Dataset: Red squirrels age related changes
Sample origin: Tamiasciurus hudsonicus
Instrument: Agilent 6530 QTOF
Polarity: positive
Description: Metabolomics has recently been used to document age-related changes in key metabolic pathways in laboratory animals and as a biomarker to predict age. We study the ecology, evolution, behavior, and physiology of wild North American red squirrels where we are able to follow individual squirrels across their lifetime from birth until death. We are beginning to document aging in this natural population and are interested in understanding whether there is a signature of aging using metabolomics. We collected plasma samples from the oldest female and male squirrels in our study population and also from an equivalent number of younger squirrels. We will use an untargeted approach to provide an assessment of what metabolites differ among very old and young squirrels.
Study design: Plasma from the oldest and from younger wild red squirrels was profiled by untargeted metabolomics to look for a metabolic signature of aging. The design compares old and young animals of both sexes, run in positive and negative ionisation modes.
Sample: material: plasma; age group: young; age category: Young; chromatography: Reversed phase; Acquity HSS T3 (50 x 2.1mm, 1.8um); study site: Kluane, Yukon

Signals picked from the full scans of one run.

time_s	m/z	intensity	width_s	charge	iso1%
1429	127.958	1.2e4	58	-	-
1429	939.761	2.6e3	4	-	-
1429	700.549	2.3e3	3	-	-
1430	159.982	7.3e3	56	-	-
1430	738.544	4.1e3	7	-	-
1430	925.764	3.4e3	19	-	-
1430	913.737	3.3e3	8	-	-
1430	305.019	2.9e3	61	-	-
1430	290.927	2.8e3	13	-	-
1430	158.012	2.4e3	42	-	-
1430	917.717	5.9e3	29	-	-
1430	677.559	5.7e3	3	-	-
1430	895.751	2.9e3	6	-	-
1431	699.578	3.5e3	6	-	-
1431	850.696	3.4e3	22	1	57
1431	912.730	2.9e3	10	-	-
1431	808.573	2.6e3	11	-	-
1432	364.257	1.5e4	4	2	40
1432	741.548	6.9e3	5	-	-
1432	777.536	4.6e3	8	-	-
1432	559.397	4.6e3	4	2	71
1432	918.721	3.6e3	29	1	54
1432	373.243	3.4e3	4	-	-
1432	167.067	3.2e3	22	-	-
1432	800.558	3.1e3	2	-	-
1432	708.525	2.5e3	3	2	70
1432	741.552	6.7e3	4	-	-
1432	784.511	5.3e3	2	-	-
1432	762.565	3.9e3	4	-	-
1432	899.721	3.6e3	6	-	-
1432	393.757	3.4e3	3	-	-
1432	769.514	3.3e3	3	1	71
1433	459.386	4.7e3	3	1	34
1433	449.362	2.7e3	4	-	-
1433	828.557	6.5e3	4	1	55
1433	762.555	3.6e3	7	-	-
1434	727.571	9.2e3	3	1	48
1434	189.638	6.4e3	3	-	-
1434	74.097	6.3e3	4	-	-
1434	627.338	4.9e3	8	-	-
1434	800.579	4.3e3	3	-	-
1434	601.521	3.1e3	3	1	45
1434	649.329	1.3e4	4	1	35
1434	578.449	1.2e4	3	1	37
1434	585.359	1.2e4	4	1	36
1434	322.678	9.2e3	4	2	40
1434	631.353	8.6e3	3	1	46
1434	313.690	7.3e3	6	2	44
1434	442.321	5.8e3	2	2	49
1434	688.333	5.5e3	3	1	59
1434	323.677	5.0e3	4	-	-
1434	574.366	3.3e3	3	-	-
1434	642.324	3.3e3	4	-	-
1434	911.150	3.1e3	3	-	-
1434	343.192	3.1e3	3	-	-
1435	566.876	1.4e4	4	-	-
1435	575.361	1.0e4	3	2	63
1435	434.143	6.1e3	4	-	-
1435	847.558	5.3e3	3	2	95
1435	379.215	4.3e3	3	-	-
1435	576.859	4.2e3	3	1	47
1435	861.568	3.8e3	2	2	68
1435	647.326	3.4e3	4	-	-
1435	868.559	2.9e3	2	2	69
1435	120.995	2.5e3	3	-	-
1435	688.327	5.6e3	5	1	57
1436	854.071	2.7e3	2	-	-
1436	845.582	2.3e3	3	2	97
1436	672.336	1.1e4	4	1	47
1436	567.868	5.1e3	6	2	97
1436	562.451	4.5e3	7	1	49
1436	537.415	4.2e3	5	1	35
1436	664.525	2.6e3	6	-	-
1436	828.565	2.4e3	4	-	-
1436	837.075	2.3e3	2	2	92
1437	557.392	4.5e3	5	-	-
1437	916.530	4.5e3	3	1	61
1437	386.122	3.2e3	7	-	-
1437	952.150	2.3e3	3	2	146
1437	630.314	2.3e3	2	-	-
1438	559.370	1.4e4	2	2	50
1438	314.682	9.9e3	4	2	44
1438	940.149	7.1e3	4	2	121
1438	626.330	6.3e3	6	-	-
1438	983.730	5.7e3	5	1	77
1438	631.344	5.4e3	5	1	42
1438	742.539	1.5e4	4	1	44
1438	633.334	1.4e4	5	1	37
1438	615.358	9.3e3	5	1	41
1438	305.695	4.8e3	4	2	32
1438	315.679	4.3e3	4	2	45
1438	752.526	4.1e3	7	1	58
1438	949.144	3.3e3	5	2	91
1438	948.144	2.7e3	5	-	-
1438	700.568	2.3e3	3	-	-
1438	294.176	2.3e3	4	-	-
1439	674.952	4.6e3	4	2	90
1439	621.370	3.0e3	6	-	-
1439	750.564	2.9e3	6	-	-
1439	637.359	2.5e3	5	-	-
1439	715.574	1.0e4	4	1	58
1439	726.543	6.5e3	4	-	-
1439	682.950	2.9e3	3	2	104
1439	827.550	2.7e3	6	-	-
1439	750.554	2.4e3	9	-	-
1440	768.556	8.7e3	5	1	50
1440	738.521	3.7e3	7	1	62
1440	799.530	2.3e3	4	2	79
1440	860.499	4.1e3	6	-	-
1440	870.524	3.2e3	6	1	58
1440	864.510	2.8e3	5	-	-
1440	419.740	2.4e3	3	2	46
1440	882.485	2.4e3	6	-	-
1440	862.501	2.3e3	5	1	55
1441	418.742	4.1e3	5	2	48
1441	615.264	3.1e3	3	-	-
1441	173.961	8.9e3	8	-	-
1441	167.010	5.6e3	7	-	-
1441	873.768	4.5e3	6	1	59
1441	205.988	3.5e3	14	-	-
1441	835.571	2.9e3	3	-	-
1442	369.353	1.5e4	6	1	32
1442	935.731	1.2e4	5	1	64
1442	872.770	9.2e3	4	1	64
1442	702.545	7.2e3	4	-	-
1442	933.732	7.1e3	4	1	59
1442	142.990	7.0e3	13	-	-
1442	182.970	6.8e3	8	-	-
1442	896.767	5.3e3	4	1	64
1442	176.953	4.1e3	6	-	-
1442	133.931	4.1e3	7	-	-
1442	126.986	3.9e3	7	-	-
1442	699.587	3.7e3	4	1	48
1442	188.979	3.4e3	9	-	-
1442	113.976	3.3e3	8	-	-
1442	856.743	2.7e3	7	1	49
1442	97.969	2.5e3	7	-	-
1442	808.563	2.3e3	7	-	-
1442	669.559	1.4e4	4	1	58
1442	141.960	1.4e4	14	-	-
1442	127.957	1.1e4	8	-	-
1442	907.768	1.0e4	4	1	62
1442	174.958	7.0e3	7	-	-
1442	917.719	6.2e3	4	1	66
1442	138.972	4.8e3	7	-	-
1442	955.765	4.5e3	4	1	71
1442	953.743	4.4e3	4	1	61
1442	214.988	3.5e3	8	-	-
1442	931.763	3.4e3	3	-	-
1442	98.962	3.4e3	14	-	-
1442	899.718	3.2e3	4	-	-
1442	155.003	3.1e3	14	-	-
1442	144.969	2.9e3	12	-	-
1442	135.927	2.7e3	6	-	-
1442	608.997	2.6e3	13	-	-
1442	905.734	2.6e3	3	-	-
1442	129.977	2.5e3	8	-	-
1442	900.761	2.5e3	4	-	-
1442	122.977	2.4e3	14	-	-
1442	290.927	2.3e3	7	-	-
1442	893.707	2.3e3	4	1	62
1442	305.020	2.3e3	7	-	-
1443	854.569	8.6e3	4	1	61
1443	101.965	7.6e3	13	-	-
1443	159.982	6.8e3	8	-	-
1443	116.986	6.3e3	8	-	-
1443	691.573	3.9e3	3	1	42
1443	861.506	2.4e3	7	-	-
1443	832.551	1.3e4	3	1	51
1443	876.552	5.7e3	3	-	-
1443	589.247	5.3e3	3	1	45
1443	476.316	4.4e3	5	1	27
1443	846.527	3.1e3	3	-	-
1443	110.009	2.7e3	8	-	-
1443	713.557	2.5e3	5	-	-
1444	752.541	4.8e3	8	1	36
1444	779.023	2.8e3	8	-	-
1444	764.543	2.6e3	11	-	-
1444	793.544	5.7e3	7	-	-
1444	398.255	5.3e3	4	2	30
1444	759.549	4.4e3	5	-	-
1444	762.032	2.3e3	6	-	-
1445	749.035	5.1e3	5	2	113
1445	792.550	4.0e3	7	-	-
1445	661.531	2.3e3	4	-	-
1445	798.511	1.5e4	6	1	58
1445	728.554	8.1e3	5	-	-
1445	397.263	5.6e3	5	-	-
1445	759.033	2.8e3	6	-	-
1445	373.263	2.5e3	6	-	-
1446	381.250	9.2e3	5	2	41
1446	379.252	5.7e3	6	2	40
1446	728.030	4.6e3	4	1	56
1446	392.763	2.8e3	5	2	52
1446	184.073	2.7e3	6	-	-
1446	723.875	2.4e3	3	3	98
1446	731.534	1.4e4	4	2	78
1446	401.763	1.1e4	5	2	40
1446	399.763	5.2e3	6	2	53
1446	731.034	3.8e3	5	-	-
1447	761.533	3.8e3	6	-	-
1447	795.516	3.7e3	5	2	57
1447	741.538	3.5e3	5	-	-
1447	787.530	7.3e3	6	1	69
1447	757.033	3.9e3	3	-	-
1447	800.518	3.8e3	4	-	-
1447	758.024	3.6e3	7	-	-
1447	786.040	3.3e3	4	2	136
1448	783.536	5.3e3	3	2	48
1448	434.762	4.5e3	4	2	53
1448	794.544	3.7e3	9	-	-
1448	824.574	3.2e3	3	-	-
1448	877.727	1.3e4	4	1	58
1448	583.404	2.5e3	4	1	49
1448	639.264	2.3e3	4	1	38
1449	901.727	6.4e3	4	1	64
1449	671.574	6.1e3	4	1	44
1449	669.560	5.8e3	4	1	50
1449	403.755	4.1e3	3	2	41
1449	907.770	2.9e3	4	1	70
1449	774.046	6.3e3	4	2	98
1449	896.539	4.3e3	3	-	-
1449	886.513	4.2e3	3	1	60
1449	740.557	3.7e3	3	-	-
1449	777.048	3.1e3	3	2	147
1449	762.545	2.6e3	3	1	68
1449	526.332	2.5e3	4	-	-
1450	825.544	9.5e3	3	2	100
1450	431.749	7.3e3	3	2	51
1450	361.167	5.9e3	3	1	31
1450	890.522	4.9e3	3	1	43
1450	430.748	4.1e3	3	2	57
1450	908.495	4.0e3	4	1	70
1450	432.750	3.6e3	4	-	-
1450	947.499	2.9e3	4	1	75
1450	836.526	2.6e3	3	1	71
1450	984.763	2.5e3	8	-	-
1450	764.529	7.7e3	4	1	46
1450	834.531	5.5e3	4	2	78
1450	804.038	3.4e3	8	-	-
1450	795.038	2.9e3	4	2	57
1450	847.534	2.8e3	3	2	56
1450	464.314	2.3e3	4	-	-
1451	502.331	1.4e4	9	1	32
1451	813.541	1.0e4	3	2	104
1451	816.549	6.6e3	3	1	56
1451	822.531	5.4e3	5	2	105
1451	391.754	5.0e3	3	2	40
1451	800.536	4.0e3	4	2	103
1451	824.546	2.4e3	4	-	-
1451	716.563	2.8e3	4	-	-
1451	821.535	2.3e3	16	2	79
1454	740.527	1.5e4	5	1	48
1454	788.538	1.2e4	6	2	96
1454	797.522	5.9e3	4	2	89
1454	803.043	5.1e3	6	-	-
1454	285.133	5.0e3	8	2	50
1454	339.164	3.4e3	10	1	25
1454	776.036	2.7e3	6	-	-
1454	810.532	1.0e4	5	2	76
1454	337.167	8.2e3	8	-	-
1454	406.741	5.3e3	7	2	48
1454	418.748	4.9e3	10	2	71
1454	797.025	2.4e3	6	-	-
1455	419.749	1.2e4	14	2	52
1455	791.543	7.1e3	8	2	95
1455	762.520	5.8e3	5	-	-
1455	420.749	5.8e3	15	2	52
1455	775.052	3.1e3	6	2	140
1455	793.037	2.5e3	7	-	-
1455	407.741	2.3e3	7	-	-
1455	335.157	2.3e3	12	-	-
1455	384.272	6.1e3	4	2	48
1455	866.522	4.9e3	10	1	52
1455	616.266	4.2e3	11	-	-
1455	393.262	2.5e3	4	-	-
1455	678.542	2.3e3	3	1	54
1456	884.498	4.3e3	14	1	60
1456	367.336	3.7e3	4	-	-
1456	725.555	3.0e3	7	-	-
1456	835.537	2.6e3	5	-	-
1456	840.520	2.3e3	9	-	-
1456	824.573	6.3e3	3	-	-
1456	716.557	4.4e3	4	-	-
1456	846.544	3.5e3	5	-	-
1456	185.108	2.3e3	5	-	-
1457	140.995	1.3e4	9	-	-
1457	615.264	9.9e3	11	-	-
1457	116.986	5.4e3	9	-	-
1457	872.535	5.4e3	6	1	56
1457	862.511	5.3e3	7	1	65
1457	901.727	5.1e3	3	1	66
1457	174.958	5.0e3	9	-	-
1457	167.010	4.6e3	10	-	-
1457	138.972	4.0e3	10	-	-
1457	126.986	3.9e3	10	-	-
1457	857.565	3.1e3	8	-	-
1457	878.549	3.1e3	5	1	66
1457	749.615	3.0e3	4	-	-
1457	188.979	2.9e3	9	-	-
1457	874.495	2.7e3	6	-	-
1457	738.540	2.6e3	5	-	-
1457	553.390	2.3e3	5	-	-
1457	141.959	1.4e4	10	-	-
1457	877.725	1.1e4	4	1	61
1457	794.566	1.1e4	5	1	58
1457	127.958	1.0e4	9	-	-
1457	669.559	8.5e3	5	1	46
1457	101.965	6.5e3	9	-	-
1457	671.573	6.3e3	5	1	45
1457	182.970	6.3e3	10	-	-
1457	142.990	5.9e3	9	-	-
1457	670.559	4.9e3	7	-	-
1457	907.769	3.5e3	5	1	64
1457	205.988	3.2e3	10	-	-
1457	176.953	3.0e3	8	-	-
1457	155.004	2.8e3	9	-	-
1457	144.967	2.7e3	9	-	-
1457	133.930	2.5e3	9	-	-
1457	110.009	2.4e3	9	-	-
1458	369.352	9.2e3	9	1	34
1458	818.557	4.0e3	10	1	62
1458	923.498	3.6e3	14	1	78
1458	797.561	3.2e3	6	-	-
1458	98.962	3.1e3	9	-	-
1458	798.545	2.9e3	5	1	65
1458	113.976	2.7e3	10	-	-
1458	122.977	2.7e3	9	-	-
1458	780.042	2.5e3	4	-	-
1458	917.721	2.4e3	5	1	65
1458	159.982	5.5e3	9	-	-
1458	776.552	2.8e3	10	-	-
1458	699.537	2.7e3	7	-	-
1459	372.273	9.9e3	4	2	50
1459	763.050	3.7e3	4	2	123
1459	402.771	2.8e3	4	2	53
1459	617.276	4.0e3	6	1	43
1459	404.763	3.4e3	6	-	-
1459	381.259	2.3e3	4	2	45
1460	504.346	3.7e3	5	1	35
1460	813.543	8.5e3	5	2	88
1460	816.549	7.9e3	9	2	82
1460	896.534	2.7e3	5	1	67
1460	847.542	2.5e3	7	2	90
1461	764.531	9.1e3	4	1	57
1461	825.541	5.9e3	4	2	90
1461	431.749	4.8e3	4	-	-
1461	835.552	4.1e3	5	-	-
1461	890.521	3.0e3	5	1	68
1461	430.750	2.5e3	4	2	64
1461	435.770	4.5e3	4	2	61
1461	886.502	3.4e3	12	-	-
1461	385.167	2.8e3	4	-	-
1461	781.046	2.8e3	6	1	60
1461	444.757	2.8e3	4	2	47
1461	908.495	2.6e3	4	1	60
1461	838.552	2.6e3	3	2	65
1462	378.273	8.4e3	4	2	51
1462	830.047	3.1e3	7	-	-
1462	827.559	2.3e3	6	-	-
1462	423.768	9.9e3	5	2	61
1462	817.552	5.5e3	10	2	62
1463	814.548	8.9e3	6	2	73
1463	591.263	8.2e3	7	1	50
1463	823.535	5.0e3	7	2	86
1463	836.033	3.1e3	11	2	87
1463	742.568	2.5e3	4	1	45
1463	769.043	2.4e3	8	-	-
1463	411.765	7.9e3	4	2	25
1463	361.169	7.7e3	4	-	-
1463	432.257	4.0e3	7	-	-
1464	811.548	9.3e3	4	1	50
1464	811.029	8.7e3	3	1	67
1464	363.166	3.7e3	3	-	-
1464	810.022	3.7e3	4	-	-
1464	794.050	2.3e3	14	-	-
1465	790.558	6.0e3	4	1	42
1465	740.529	5.7e3	3	1	47
1465	793.050	2.6e3	4	-	-
1465	789.543	8.4e3	3	2	101
1465	798.532	4.5e3	3	2	95
1465	720.556	4.1e3	3	1	44
1465	791.051	2.7e3	4	-	-
1470	786.531	1.1e4	3	2	80
1470	716.523	8.1e3	4	1	46
1470	651.909	2.3e3	3	2	80
1470	406.748	4.5e3	4	2	49
1470	854.565	3.3e3	5	1	53
1470	786.030	2.6e3	4	-	-
1470	770.058	2.5e3	6	-	-
1471	337.168	8.7e3	11	1	23
1471	407.748	6.9e3	5	2	45
1471	591.263	6.8e3	5	-	-
1471	754.574	5.2e3	4	1	50
1471	420.260	5.0e3	4	2	64
1471	408.747	3.9e3	4	2	40
1471	860.497	2.8e3	4	1	59
1471	798.559	2.6e3	6	-	-
1471	793.034	2.4e3	6	-	-
1471	814.567	6.5e3	4	-	-
